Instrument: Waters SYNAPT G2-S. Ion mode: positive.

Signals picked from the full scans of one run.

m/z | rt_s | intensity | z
365.135 | 567 | 5.7e4 | 1
381.109 | 567 | 1.3e4 | 1
892.540 | 568 | 3.9e3 | 1
269.208 | 569 | 7.9e3 | 1
203.106 | 569 | 6.5e3 | -
848.513 | 569 | 5.9e3 | 1
853.468 | 569 | 5.2e3 | 1
277.179 | 569 | 4.5e3 | -
869.443 | 569 | 4.4e3 | 1
313.234 | 570 | 1.1e4 | 1
804.488 | 570 | 9.1e3 | 1
316.284 | 570 | 7.8e3 | 1
809.444 | 570 | 6.8e3 | 1
825.416 | 570 | 5.3e3 | 1
163.075 | 570 | 4.0e3 | -
399.249 | 571 | 8.6e4 | 1
421.232 | 571 | 7.0e4 | 1
437.206 | 571 | 3.7e4 | 1
721.391 | 571 | 1.4e4 | 1
177.091 | 571 | 1.2e4 | 1
760.462 | 571 | 1.2e4 | 1
765.417 | 571 | 1.0e4 | 1
161.096 | 571 | 9.3e3 | -
299.162 | 571 | 8.3e3 | -
781.391 | 571 | 7.3e3 | 1
699.408 | 571 | 3.8e3 | 1
195.101 | 571 | 3.8e3 | -
677.364 | 572 | 2.0e4 | 1
672.410 | 572 | 1.9e4 | 1
716.435 | 572 | 1.5e4 | 1
693.339 | 572 | 1.1e4 | 1
737.364 | 572 | 9.2e3 | 1
405.260 | 572 | 6.1e3 | -
655.383 | 572 | 5.4e3 | 1
251.163 | 572 | 5.2e3 | -
449.285 | 572 | 5.2e3 | -
274.052 | 572 | 4.0e3 | -
493.312 | 572 | 3.7e3 | -
335.124 | 573 | 1.6e5 | 1
351.098 | 573 | 5.3e4 | 1
149.023 | 573 | 3.3e4 | 1
633.338 | 573 | 2.4e4 | 1
628.383 | 573 | 1.9e4 | 1
649.312 | 573 | 1.1e4 | 1
276.052 | 573 | 1.1e4 | 1
611.356 | 573 | 6.3e3 | 1
589.312 | 575 | 2.7e4 | 1
584.356 | 575 | 1.4e4 | 1
605.286 | 575 | 1.0e4 | 1
540.331 | 575 | 8.5e3 | 1
567.331 | 575 | 4.9e3 | -
219.174 | 575 | 4.4e3 | 1
545.286 | 576 | 1.1e4 | 1
561.260 | 576 | 7.4e3 | 1
272.258 | 576 | 7.0e3 | -
501.259 | 576 | 6.9e3 | 1
457.233 | 576 | 4.8e3 | 1
473.208 | 576 | 4.5e3 | 1
517.234 | 576 | 3.6e3 | 1
340.393 | 578 | 4.6e3 | 1
301.141 | 579 | 8.2e4 | 1
149.023 | 579 | 3.3e4 | 1
317.114 | 579 | 7.5e3 | 1
252.158 | 584 | 9.7e3 | -
427.387 | 590 | 8.3e3 | 1
324.325 | 590 | 6.1e3 | -
465.344 | 590 | 6.0e3 | 1
722.502 | 590 | 3.5e3 | 1
678.476 | 591 | 7.4e3 | 1
699.406 | 591 | 5.4e3 | 1
683.429 | 591 | 4.3e3 | 1
368.424 | 592 | 2.5e4 | 1
634.451 | 592 | 1.0e4 | 1
655.380 | 592 | 9.1e3 | 1
639.405 | 592 | 7.8e3 | 1
327.250 | 592 | 4.0e3 | 1
546.398 | 593 | 1.9e4 | 1
567.327 | 593 | 1.7e4 | 1
590.425 | 593 | 1.6e4 | 1
611.354 | 593 | 1.5e4 | 1
595.381 | 593 | 1.2e4 | 1
573.398 | 593 | 4.8e3 | 1
507.329 | 594 | 2.0e4 | 1
551.355 | 594 | 1.9e4 | 1
502.373 | 594 | 9.1e3 | 1
529.372 | 594 | 6.2e3 | 1
485.346 | 594 | 5.6e3 | 1
414.429 | 594 | 3.6e3 | -
463.302 | 595 | 1.1e4 | 1
523.301 | 595 | 1.1e4 | 1
419.275 | 595 | 7.1e3 | 1
479.275 | 595 | 4.3e3 | 1
375.249 | 595 | 3.3e3 | -
309.203 | 602 | 6.1e4 | 1
325.177 | 602 | 3.8e3 | -
531.385 | 603 | 3.5e3 | 1
285.242 | 604 | 1.0e4 | 1
297.240 | 605 | 1.9e4 | 1
341.266 | 605 | 8.0e3 | 1
280.263 | 610 | 7.2e3 | -
556.441 | 610 | 4.3e3 | -
577.370 | 610 | 4.2e3 | -
561.393 | 610 | 3.3e3 | -
512.414 | 611 | 8.0e3 | 1
517.370 | 611 | 7.2e3 | 1
533.343 | 611 | 6.8e3 | -
429.318 | 612 | 1.5e4 | 1
473.344 | 612 | 1.3e4 | 1
251.046 | 612 | 7.6e3 | -
468.389 | 612 | 6.6e3 | 1
489.318 | 612 | 6.5e3 | 1
407.335 | 612 | 5.9e3 | -
451.362 | 612 | 5.5e3 | -
445.291 | 612 | 4.7e3 | 1
385.291 | 613 | 1.3e4 | 1
341.265 | 613 | 9.5e3 | 1
363.310 | 613 | 6.8e3 | 1
401.265 | 613 | 3.5e3 | -
357.239 | 613 | 3.5e3 | -
545.402 | 616 | 5.1e3 | 1
540.446 | 616 | 3.3e3 | 1
299.257 | 617 | 3.9e3 | -
501.375 | 621 | 6.4e3 | 1
311.255 | 625 | 3.8e4 | 1
355.281 | 625 | 8.9e3 | -
327.230 | 625 | 7.4e3 | 1
457.349 | 625 | 4.2e3 | 1
371.255 | 625 | 4.2e3 | 1
640.587 | 628 | 8.2e3 | 1
256.263 | 630 | 6.9e3 | -
443.333 | 633 | 9.7e3 | 1
487.360 | 633 | 5.3e3 | 1
421.351 | 633 | 3.8e3 | -
459.308 | 633 | 3.3e3 | -
399.307 | 634 | 7.2e3 | 1
377.325 | 634 | 3.8e3 | -
282.279 | 636 | 8.2e4 | 1
270.279 | 636 | 2.4e4 | 1
113.964 | 636 | 2.0e4 | -
265.252 | 636 | 4.1e3 | -
117.959 | 637 | 9.9e3 | -
522.596 | 637 | 8.9e3 | -
126.961 | 638 | 4.7e3 | -
668.618 | 639 | 1.4e4 | 1
100.956 | 639 | 1.1e4 | -
115.964 | 642 | 2.7e4 | -
124.965 | 642 | 1.1e4 | -
139.988 | 645 | 7.1e4 | -
165.991 | 645 | 2.2e4 | -
155.129 | 645 | 7.5e3 | -
325.271 | 645 | 6.5e3 | 1
282.221 | 645 | 4.6e3 | -
163.991 | 645 | 4.6e3 | -
128.951 | 645 | 3.9e3 | -
108.518 | 645 | 3.4e3 | -
118.968 | 646 | 8.4e3 | -
122.964 | 647 | 4.5e3 | -
550.628 | 650 | 7.3e4 | 1
167.986 | 654 | 8.1e3 | -
696.649 | 654 | 5.4e3 | 1
413.324 | 655 | 3.9e3 | -
103.956 | 655 | 3.6e3 | -
369.297 | 655 | 3.5e3 | -
577.518 | 660 | 8.0e3 | -
111.092 | 661 | 6.7e3 | -
112.087 | 664 | 7.1e3 | -
194.140 | 664 | 4.8e3 | -
395.220 | 666 | 8.6e3 | 1
354.194 | 666 | 5.5e3 | 1
352.193 | 666 | 3.7e3 | -
161.096 | 668 | 2.0e4 | 1
377.208 | 668 | 6.5e3 | 1
176.119 | 668 | 3.4e3 | -
249.185 | 669 | 1.2e4 | 1
179.129 | 669 | 5.0e3 | -
133.065 | 669 | 3.4e3 | -
284.294 | 673 | 3.4e3 | -
743.982 | 674 | 5.3e3 | 2
746.459 | 674 | 4.9e3 | 2
733.520 | 674 | 4.6e3 | 2
735.993 | 674 | 4.5e3 | 2
839.708 | 674 | 4.2e3 | -
754.447 | 674 | 3.9e3 | 2
578.522 | 674 | 3.3e3 | -
724.446 | 675 | 8.6e3 | 2
721.969 | 675 | 8.3e3 | 2
713.979 | 675 | 7.7e3 | 2
732.433 | 675 | 7.2e3 | 2
711.504 | 675 | 6.7e3 | 2
716.457 | 675 | 3.9e3 | 2
699.955 | 676 | 1.4e4 | 2
702.432 | 676 | 1.3e4 | 2
691.967 | 676 | 1.2e4 | 2
710.420 | 676 | 9.3e3 | 2
694.446 | 676 | 7.0e3 | 2
310.310 | 676 | 6.8e3 | -
689.492 | 677 | 9.8e3 | 2
658.965 | 677 | 3.3e3 | 2
680.420 | 678 | 1.6e4 | 2
677.943 | 678 | 1.5e4 | 2
669.954 | 678 | 1.5e4 | 2
688.408 | 678 | 1.3e4 | 2
667.478 | 678 | 1.2e4 | 2
672.432 | 678 | 7.8e3 | 2
655.930 | 679 | 1.8e4 | 2
658.407 | 679 | 1.7e4 | 2
647.941 | 679 | 1.6e4 | 2
645.465 | 679 | 1.4e4 | 2
666.394 | 679 | 1.2e4 | 2
650.419 | 679 | 8.1e3 | 2
636.952 | 679 | 3.6e3 | 2
633.917 | 680 | 1.6e4 | 2
636.393 | 680 | 1.5e4 | 2
625.928 | 680 | 1.5e4 | 2
623.452 | 680 | 1.1e4 | 2
644.381 | 680 | 1.1e4 | 2
628.405 | 680 | 7.3e3 | 2
611.904 | 681 | 1.4e4 | 2
614.381 | 681 | 1.3e4 | 2
603.916 | 681 | 1.2e4 | 2
601.439 | 681 | 1.1e4 | 2
622.367 | 681 | 8.1e3 | 2
606.393 | 681 | 6.2e3 | 2
592.925 | 681 | 3.5e3 | 2
589.890 | 682 | 9.9e3 | 2
581.902 | 682 | 9.6e3 | 2
592.367 | 682 | 9.4e3 | 2
579.426 | 682 | 7.8e3 | 2
600.356 | 682 | 5.7e3 | 2
584.380 | 682 | 4.6e3 | 2
570.355 | 683 | 6.0e3 | 2
559.889 | 683 | 5.9e3 | 2
557.412 | 683 | 5.4e3 | 2
578.342 | 683 | 3.6e3 | 2
567.878 | 685 | 6.4e3 | 2
545.864 | 686 | 3.8e3 | 2
537.876 | 686 | 3.6e3 | 2
537.487 | 691 | 6.5e3 | 1
523.471 | 692 | 5.0e3 | -
563.502 | 692 | 4.6e3 | 1
549.487 | 694 | 5.7e3 | -
122.071 | 698 | 7.7e3 | -
565.517 | 698 | 3.4e3 | -
153.113 | 699 | 1.7e4 | -
152.118 | 699 | 4.1e3 | -
126.102 | 708 | 6.0e3 | -
413.265 | 709 | 6.1e4 | 1
429.239 | 709 | 3.5e4 | 1
149.023 | 709 | 7.6e3 | -
180.124 | 709 | 5.1e3 | -
393.297 | 711 | 1.8e4 | 1
409.272 | 711 | 6.0e3 | 1
423.250 | 714 | 3.9e3 | -
610.183 | 718 | 3.8e3 | 1
150.102 | 719 | 7.9e3 | -
427.281 | 719 | 4.2e3 | 1
536.164 | 720 | 7.0e3 | 1
557.093 | 720 | 4.2e3 | 1
551.503 | 723 | 1.2e4 | -
140.118 | 725 | 3.5e3 | -
338.341 | 726 | 2.3e4 | 1
782.487 | 729 | 4.6e3 | 2
790.474 | 729 | 4.2e3 | 2
780.009 | 729 | 4.0e3 | 2
760.474 | 730 | 9.2e3 | 2
757.996 | 730 | 8.2e3 | 2
768.461 | 730 | 7.8e3 | 2
750.008 | 730 | 7.1e3 | 2
747.533 | 730 | 6.3e3 | 2
752.487 | 730 | 3.5e3 | 2
738.461 | 731 | 1.6e4 | 2
735.984 | 731 | 1.4e4 | 2
746.448 | 731 | 1.3e4 | 2
727.994 | 731 | 1.1e4 | 2
725.519 | 731 | 9.9e3 | 2
730.474 | 731 | 5.8e3 | 2
716.449 | 733 | 2.1e4 | 2
713.971 | 733 | 2.0e4 | 2
724.435 | 733 | 1.8e4 | 2
705.983 | 733 | 1.6e4 | 2
703.506 | 733 | 1.3e4 | 2
149.082 | 733 | 1.2e4 | -
708.461 | 733 | 8.1e3 | 2
691.957 | 734 | 3.0e4 | 2
694.436 | 734 | 2.9e4 | 2
683.971 | 734 | 2.5e4 | 2
702.422 | 734 | 2.5e4 | 2
681.493 | 734 | 2.0e4 | 2
686.448 | 734 | 1.2e4 | 2
672.979 | 734 | 4.0e3 | 2
683.969 | 735 | 2.0e4 | 2
669.944 | 736 | 3.4e4 | 2
672.423 | 736 | 3.1e4 | 2
661.957 | 736 | 2.7e4 | 2
680.409 | 736 | 2.4e4 | 2
659.479 | 736 | 2.1e4 | 2
664.435 | 736 | 1.3e4 | 2
650.967 | 736 | 5.1e3 | 2
647.932 | 737 | 3.2e4 | 2
650.410 | 737 | 2.9e4 | 2
639.943 | 737 | 2.6e4 | 2
658.396 | 737 | 2.3e4 | 2
637.467 | 737 | 1.9e4 | 2
642.422 | 737 | 1.2e4 | 2
628.953 | 737 | 5.3e3 | 2
628.396 | 739 | 2.3e4 | 2
625.919 | 739 | 2.3e4 | 2
617.931 | 739 | 2.1e4 | 2
636.383 | 739 | 1.7e4 | 2
615.454 | 739 | 1.7e4 | 2
620.410 | 739 | 1.0e4 | 2
606.940 | 739 | 4.5e3 | 2
617.405 | 739 | 3.4e3 | -
603.906 | 740 | 1.5e4 | 2
595.919 | 740 | 1.5e4 | 2
606.384 | 740 | 1.4e4 | 2
593.441 | 740 | 1.2e4 | 2
614.371 | 740 | 1.0e4 | 2
598.396 | 740 | 6.8e3 | 2
584.927 | 740 | 3.5e3 | 2
581.892 | 743 | 1.1e4 | 2
573.905 | 743 | 1.1e4 | 2
584.371 | 743 | 9.9e3 | 2
571.428 | 743 | 8.4e3 | 2
592.358 | 743 | 6.6e3 | 2
576.384 | 743 | 4.8e3 | 2
441.297 | 744 | 1.1e5 | 1
457.271 | 744 | 7.7e4 | 1
419.315 | 744 | 6.9e3 | 1
562.357 | 744 | 6.0e3 | 2
551.893 | 744 | 5.7e3 | 2
559.880 | 744 | 5.7e3 | 2
549.414 | 744 | 4.2e3 | 2
552.506 | 745 | 4.6e3 | -
570.345 | 745 | 3.8e3 | 2
165.113 | 752 | 8.7e3 | -
603.533 | 767 | 5.5e3 | 1
456.316 | 769 | 1.1e4 | 1
433.330 | 769 | 3.3e3 | -
455.312 | 773 | 4.6e4 | -
471.287 | 773 | 3.3e4 | 1
138.103 | 775 | 7.1e3 | -
192.124 | 779 | 7.3e3 | -
373.120 | 784 | 3.6e3 | -
137.083 | 786 | 5.6e3 | -
188.093 | 787 | 3.8e3 | -
151.098 | 789 | 1.7e4 | -
134.071 | 793 | 3.8e3 | -
110.071 | 795 | 9.1e3 | -
161.082 | 796 | 5.6e3 | -
178.108 | 801 | 6.4e3 | -
469.327 | 801 | 5.5e3 | 1
148.087 | 801 | 4.9e3 | -
485.302 | 801 | 4.5e3 | 1
176.093 | 804 | 5.9e3 | -
167.129 | 805 | 5.3e3 | -
204.124 | 808 | 4.3e3 | -
206.139 | 809 | 3.6e3 | -
217.119 | 810 | 3.4e3 | -
190.108 | 813 | 6.5e3 | -
177.113 | 813 | 5.8e3 | -
202.108 | 813 | 4.2e3 | -
124.087 | 815 | 1.0e4 | -
175.097 | 815 | 5.0e3 | -
136.087 | 817 | 8.8e3 | -
163.098 | 818 | 1.2e4 | -
856.686 | 828 | 5.7e3 | -
389.094 | 830 | 3.5e3 | -
897.727 | 831 | 1.0e4 | 1
869.698 | 832 | 1.5e4 | 1
817.667 | 832 | 1.3e4 | 1
921.729 | 832 | 1.2e4 | 1
857.696 | 832 | 1.1e4 | 1
895.714 | 832 | 1.1e4 | 1
229.140 | 832 | 9.2e3 | -
831.681 | 832 | 6.9e3 | 1
881.699 | 832 | 5.0e3 | 1
829.667 | 832 | 3.8e3 | 1
885.722 | 832 | 3.5e3 | 1
871.711 | 833 | 1.1e4 | 1
923.742 | 833 | 1.1e4 | 1
845.693 | 833 | 1.1e4 | 1
883.711 | 833 | 5.3e3 | 1
843.682 | 834 | 2.2e4 | 1
855.683 | 834 | 1.0e4 | -
841.722 | 834 | 4.6e3 | -
907.769 | 834 | 4.0e3 | -
853.724 | 835 | 6.1e3 | 1
855.737 | 836 | 4.9e3 | 1
879.740 | 836 | 4.1e3 | 1
881.753 | 836 | 3.8e3 | 1
827.709 | 837 | 9.4e3 | 1
801.692 | 837 | 5.4e3 | -
144.982 | 839 | 5.8e3 | -
343.295 | 839 | 4.4e3 | -
905.755 | 839 | 4.3e3 | -
301.075 | 839 | 4.1e3 | -
217.105 | 839 | 3.7e3 | 1
240.232 | 840 | 8.2e3 | 1
381.251 | 840 | 6.1e3 | 1
